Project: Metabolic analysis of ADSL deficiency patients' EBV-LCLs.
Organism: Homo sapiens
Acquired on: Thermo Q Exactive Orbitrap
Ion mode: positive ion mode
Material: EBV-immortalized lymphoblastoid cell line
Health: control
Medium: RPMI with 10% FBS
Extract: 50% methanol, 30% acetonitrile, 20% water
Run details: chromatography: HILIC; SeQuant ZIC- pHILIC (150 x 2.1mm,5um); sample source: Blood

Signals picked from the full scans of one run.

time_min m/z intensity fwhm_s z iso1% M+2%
10.91 332.185 2.3e5 15 - - -
10.91 195.032 2.1e5 9 - - -
10.91 332.006 1.7e5 10 - - -
10.91 158.173 1.0e5 9 - - -
10.91 109.076 9.7e4 11 - - -
10.91 575.209 9.2e4 9 - - -
10.91 206.102 9.1e4 20 - - -
10.91 175.108 8.8e4 13 - - -
10.91 127.098 8.4e4 9 - - -
10.91 461.138 8.2e4 9 - - -
10.93 275.104 5.6e5 15 - - -
10.93 128.954 4.2e5 7 - - -
10.93 146.165 2.7e5 10 - - -
10.93 257.149 2.5e5 11 - - -
10.93 188.092 2.3e5 15 - - -
10.93 202.107 1.7e5 14 - - -
10.93 333.169 1.3e5 13 - - -
10.93 103.087 1.3e5 29 - - -
10.93 147.984 1.2e5 14 - - -
10.93 468.389 1.1e5 7 - - -
10.93 168.066 1.1e5 14 - - -
10.93 155.082 1.0e5 15 - - -
10.93 162.984 9.5e4 14 - - -
10.93 249.108 8.2e4 8 - - -
10.93 215.125 8.1e4 9 - - -
10.95 199.991 1.9e5 5 - - -
10.95 405.199 1.9e5 13 - - -
10.95 208.108 1.8e5 9 - - -
10.95 190.098 1.6e5 16 - - -
10.95 288.225 1.5e5 20 - - -
10.95 205.119 1.5e5 10 - - -
10.95 387.087 1.3e5 6 - - -
10.95 236.081 1.2e5 9 - - -
10.95 354.285 1.2e5 11 - - -
10.95 198.112 1.1e5 11 - - -
10.95 271.166 1.1e5 15 - - -
10.95 273.167 8.7e4 15 - - -
10.95 74.060 8.3e4 18 - - -
10.97 381.079 1.1e6 10 1 15 -
10.97 94.065 2.1e5 11 - - -
